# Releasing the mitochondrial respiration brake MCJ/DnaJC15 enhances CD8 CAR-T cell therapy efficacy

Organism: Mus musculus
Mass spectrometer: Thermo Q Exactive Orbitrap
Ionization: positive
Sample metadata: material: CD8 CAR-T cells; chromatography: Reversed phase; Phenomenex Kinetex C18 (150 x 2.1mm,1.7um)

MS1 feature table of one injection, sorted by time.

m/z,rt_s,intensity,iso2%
101.071,164,1.4e5,-
95.061,164,1.1e5,-
297.240,164,8.9e4,-
107.061,164,6.3e4,-
120.056,164,4.4e4,-
742.018,164,4.5e4,-
430.353,164,1.2e5,-
720.005,164,5.8e4,-
547.468,164,5.1e4,-
791.595,164,4.4e4,-
407.277,165,1.4e5,-
402.321,165,1.2e5,-
525.424,165,1.1e5,-
488.364,165,5.7e4,-
741.516,165,4.8e4,-
746.563,165,2.7e5,-
284.331,165,2.7e5,-
719.503,165,8.1e4,-
259.730,165,6.3e4,-
102.128,166,5.4e5,-
697.490,166,1.0e5,-
675.477,166,1.5e5,-
110.522,166,8.0e4,-
503.442,166,7.4e4,-
300.290,166,6.0e4,-
677.954,166,4.9e4,-
702.537,166,3.5e5,11
83.061,167,8.3e5,-
124.087,167,5.2e5,-
113.071,167,5.0e5,-
99.055,167,4.7e5,-
153.113,167,1.5e5,-
113.108,167,1.3e5,-
438.379,167,7.5e5,4
658.511,167,6.0e5,7
443.334,167,4.1e5,4
442.389,167,2.9e5,-
483.409,167,1.8e5,-
663.466,167,7.6e4,-
556.457,167,7.1e4,-
484.348,167,5.6e4,-
655.941,167,5.6e4,-
506.361,167,5.2e4,-
631.450,167,2.0e5,-
653.464,167,1.5e5,-
619.440,167,9.6e4,-
409.292,167,4.4e4,-
614.484,168,6.1e5,8
466.410,168,1.1e5,-
611.915,168,9.0e4,-
633.928,168,7.4e4,-
394.353,168,1.1e6,2
570.458,168,8.4e5,6
399.308,168,4.7e5,-
422.384,168,3.4e5,-
609.437,168,2.8e5,-
377.326,168,2.3e5,-
590.404,168,8.4e4,-
202.078,169,9.8e5,-
151.096,169,6.8e4,-
124.087,169,4.6e5,-
99.056,169,4.3e5,-
87.092,169,2.5e5,-
128.118,169,2.5e5,-
126.103,169,1.8e5,-
111.092,169,1.6e5,-
97.076,169,1.2e5,-
95.061,169,7.0e4,-
526.432,169,8.7e5,5
102.128,169,6.1e5,-
587.424,169,3.5e5,-
309.326,169,3.0e5,-
531.387,169,1.7e5,-
575.413,169,1.5e5,-
589.902,169,1.5e5,-
783.070,169,1.1e5,-
85.076,170,7.6e5,-
565.411,170,5.6e5,-
83.061,170,5.3e5,-
350.327,170,4.4e5,-
355.282,170,3.6e5,-
378.358,170,3.0e5,-
567.889,170,1.7e5,-
333.300,170,1.1e5,-
101.071,170,9.9e4,-
110.522,170,9.5e4,-
554.463,170,5.0e4,-
510.437,170,6.9e4,-
543.398,170,7.7e5,-
482.405,170,6.5e5,-
487.361,170,2.0e5,-
450.379,170,1.6e5,-
566.414,170,1.3e5,-
568.390,170,1.0e5,-
758.615,170,6.0e4,-
834.603,170,5.0e4,-
545.876,171,2.4e5,-
557.414,171,7.4e4,-
521.385,171,8.8e5,-
523.863,171,3.0e5,-
522.889,171,5.0e4,-
83.061,171,2.5e5,-
99.056,171,2.1e5,-
521.886,172,4.9e5,-
642.479,172,4.7e4,-
490.859,172,5.3e4,-
499.372,172,1.2e6,-
124.087,172,2.4e5,-
513.387,172,1.0e5,-
535.400,172,7.6e4,-
598.453,172,4.8e4,-
501.849,173,4.1e5,-
202.078,173,1.0e6,-
502.852,173,6.8e4,-
936.684,173,6.7e4,-
468.845,173,6.7e4,-
504.327,173,4.6e4,-
491.374,173,8.3e4,-
385.379,173,6.0e4,-
479.836,173,5.9e5,-
482.314,173,7.7e4,-
460.802,174,4.3e4,-
457.823,174,6.8e5,-
85.076,174,6.8e5,-
83.061,174,3.7e5,-
101.071,174,6.6e4,-
99.055,174,3.2e5,-
124.087,174,2.7e5,-
892.657,174,1.9e5,-
435.810,174,4.5e5,-
84.286,174,4.0e5,-
438.288,174,1.1e5,-
460.301,174,9.3e4,-
446.832,174,7.6e4,-
360.363,174,6.0e4,-
433.834,174,5.9e4,-
848.631,175,4.7e5,-
853.586,175,7.9e4,-
424.819,175,4.8e4,-
433.332,175,9.6e4,-
438.789,175,4.7e4,-
748.525,175,4.3e4,-
84.286,176,3.8e5,-
436.312,176,1.9e5,-
110.522,176,9.3e4,-
850.638,176,6.3e4,-
726.511,176,5.1e4,-
804.605,176,7.0e5,10
809.560,176,1.5e5,14
256.264,176,2.1e5,-
83.061,176,3.6e5,-
124.087,176,2.3e5,-
99.055,176,1.9e5,-
766.538,176,1.2e5,-
111.092,176,1.0e5,-
704.498,177,7.1e4,-
202.078,177,9.8e5,-
765.534,177,1.8e5,-
682.484,177,1.0e5,-
79.617,178,8.1e4,-
662.949,178,4.5e4,-
721.508,178,2.6e5,10
660.471,178,1.3e5,-
682.986,178,7.3e4,-
678.485,178,1.2e5,-
282.279,178,7.6e4,-
110.522,178,7.3e4,-
74.726,178,1.1e5,-
700.557,178,6.6e4,-
85.076,179,1.2e6,-
202.078,179,1.0e6,-
83.061,179,7.9e5,-
99.055,179,6.7e5,-
124.087,179,6.2e5,-
113.071,179,6.2e5,-
97.076,179,1.9e5,-
111.092,179,1.9e5,-
163.098,179,1.6e5,-
153.113,179,1.4e5,-
113.107,179,1.3e5,-
101.071,179,1.1e5,-
95.061,179,9.0e4,-
167.129,179,6.9e4,-
155.129,179,6.4e4,-
660.973,179,9.9e4,-
677.481,179,3.3e5,-
179.093,179,5.5e4,-
633.455,180,4.5e5,7
84.286,180,3.9e5,-
638.458,180,2.3e5,-
69.834,180,1.6e5,-
656.532,180,1.0e5,-
69.945,180,5.3e4,-
640.936,180,6.9e4,-
110.522,180,6.5e4,-
616.445,180,3.5e5,-
618.923,180,1.2e5,-
589.429,180,5.2e5,7
612.505,180,1.4e5,-
65.053,180,5.4e4,-
594.432,181,4.6e5,-
596.910,181,1.4e5,-
815.047,181,4.6e4,-
202.078,181,1.1e6,-
608.448,181,5.0e4,-
113.108,181,1.2e5,-
568.479,182,1.4e5,-
83.061,182,8.5e5,-
572.419,182,7.3e5,-
113.071,182,7.2e5,-
501.376,182,6.6e5,4
99.055,182,6.4e5,-
124.087,182,5.7e5,-
545.403,182,4.8e5,6
84.286,182,3.5e5,-
574.897,182,2.5e5,-
524.452,182,2.3e5,-
101.071,182,1.8e5,-
564.421,182,7.7e4,-
95.061,182,7.1e4,-
74.060,182,6.3e4,-
107.061,182,4.8e4,-
550.406,183,1.1e6,-
552.884,183,3.5e5,-
612.427,183,4.8e4,-
586.435,183,5.4e4,-
575.900,183,4.9e4,-
452.395,183,1.2e6,4
99.056,183,3.8e5,-
480.426,183,2.1e5,-
597.752,183,7.0e4,-
110.522,183,6.2e4,-
714.537,183,6.1e4,-
533.348,183,6.1e4,-
627.437,183,4.6e4,-
457.350,184,6.7e5,-
530.870,184,5.1e5,-
84.286,184,3.5e5,-
553.385,184,2.1e5,-
542.408,184,1.4e5,-
435.368,184,5.4e4,-
408.368,184,6.4e5,3
413.324,184,4.1e5,-
436.400,184,1.9e5,-
670.511,184,8.4e4,-
612.761,184,4.8e4,-
83.061,184,3.9e5,-
391.342,184,1.2e5,-
583.076,184,5.3e4,-
519.879,184,4.5e4,-
202.078,184,1.0e6,-
508.857,184,6.6e5,-
497.866,184,6.3e4,-
520.395,185,1.5e5,-
392.374,185,9.8e4,-
511.335,185,7.0e4,-
369.298,185,1.6e5,-
568.735,185,6.8e4,-
509.860,185,1.2e5,-
486.844,186,9.0e5,-
83.061,186,6.5e5,-
99.056,186,3.1e5,-
111.092,186,1.9e5,-
101.071,186,1.2e5,-
520.897,186,9.1e4,-
70.065,186,6.2e4,-
151.098,186,5.5e4,-
364.342,186,2.0e5,-
626.484,186,1.0e5,-
568.401,186,7.6e4,-
475.853,186,7.3e4,-
347.316,186,6.5e4,-
951.703,186,4.8e4,-
582.458,186,1.0e5,-
498.382,186,1.6e5,-
553.725,186,7.9e4,-
788.559,186,6.5e4,-
569.069,186,4.8e4,-
464.831,187,1.0e6,-
906.673,187,2.7e5,-
487.847,187,1.4e5,-
467.309,187,1.3e5,-
489.322,187,1.1e5,-
950.699,187,8.9e4,-
500.860,187,5.5e4,-
908.680,187,5.5e4,-
476.355,187,4.4e4,-
539.050,187,8.8e4,-
453.840,187,8.7e4,-
540.702,187,4.8e4,-
799.559,187,4.6e4,-
911.629,187,5.2e4,-
538.432,187,5.1e4,-
764.557,187,5.0e4,-
476.369,187,4.8e4,-
524.373,187,1.0e5,-
831.572,187,6.4e4,-
110.522,187,5.4e4,-
526.026,187,4.4e4,-
862.647,188,6.8e5,14
442.818,188,5.8e5,-
84.286,188,3.4e5,-
80.037,188,3.2e5,-
465.834,188,1.5e5,-
907.677,188,1.4e5,-
867.602,188,1.2e5,18
440.842,188,8.7e4,-
777.544,188,7.0e4,-
539.384,188,6.3e4,-
478.847,188,4.5e4,-
522.437,188,2.8e5,6
445.295,188,1.3e5,-
431.827,188,6.4e4,-
463.858,188,6.4e4,-
550.468,188,5.7e4,-
400.379,188,4.5e4,-
758.512,188,4.4e4,-
99.056,188,5.8e5,-
124.087,188,5.3e5,-
113.071,188,4.9e5,-
83.061,188,3.0e5,-
440.340,188,1.4e5,-
818.621,189,9.2e5,13
823.576,189,1.9e5,-
756.033,189,7.6e4,-
90.958,189,4.6e4,-
733.519,189,1.3e5,-
640.195,190,6.8e4,-
423.282,190,4.6e4,-
85.076,190,4.3e5,-
779.550,190,2.9e5,-
87.092,190,2.3e5,-
128.118,190,2.1e5,-
824.580,190,9.7e4,-
112.087,190,9.6e4,-
99.092,190,5.8e4,-
153.113,190,5.6e4,-
734.523,190,4.9e4,-
86.067,190,7.5e4,-
713.983,190,4.8e4,-
202.078,190,9.9e5,-
79.029,190,9.8e4,-
802.625,190,4.9e4,-
711.506,191,1.4e5,-
689.492,191,1.7e5,-
549.416,191,5.7e4,-
712.509,191,5.2e4,-
735.524,191,3.0e5,10
691.970,192,6.0e4,-
670.459,192,5.0e4,-
689.551,192,4.4e4,-
76.283,192,1.3e5,-
714.573,192,8.7e4,-
691.497,192,3.9e5,11
667.479,192,2.0e5,-
76.394,192,5.2e4,-
149.082,193,6.3e4,-
161.082,193,6.1e4,-
179.093,193,5.2e4,-
74.096,193,1.1e6,-
647.471,193,4.7e5,-
444.405,193,2.0e5,-
645.466,193,1.9e5,-
647.944,193,7.4e4,-
669.957,193,7.0e4,-
668.482,193,4.7e4,-
111.092,193,2.4e5,-
126.103,193,2.3e5,-
97.076,193,2.2e5,-
112.087,193,1.7e5,-
71.391,193,1.5e5,-
110.071,193,1.5e5,-
153.114,193,1.5e5,-
163.098,193,1.5e5,-
123.079,193,1.4e5,-
670.547,193,1.1e5,-
122.071,193,9.2e4,-
70.065,193,8.5e4,-
167.129,193,8.2e4,-
136.087,193,7.1e4,-
151.098,193,6.6e4,-
155.129,193,6.3e4,-
125.107,193,6.1e4,-
98.071,193,6.1e4,-
131.082,193,4.8e4,-
152.118,193,4.6e4,-
85.076,193,1.1e6,-
83.061,193,7.2e5,-
99.055,193,6.1e5,-
113.071,193,5.7e5,-
87.092,193,4.8e5,-
124.087,193,4.8e5,-
128.118,193,4.0e5,-
113.108,193,1.5e5,-
140.082,193,1.5e5,-
101.071,193,1.3e5,-
99.092,193,1.1e5,-
72.081,193,8.9e4,-
95.061,193,8.2e4,-
101.035,193,5.6e4,-
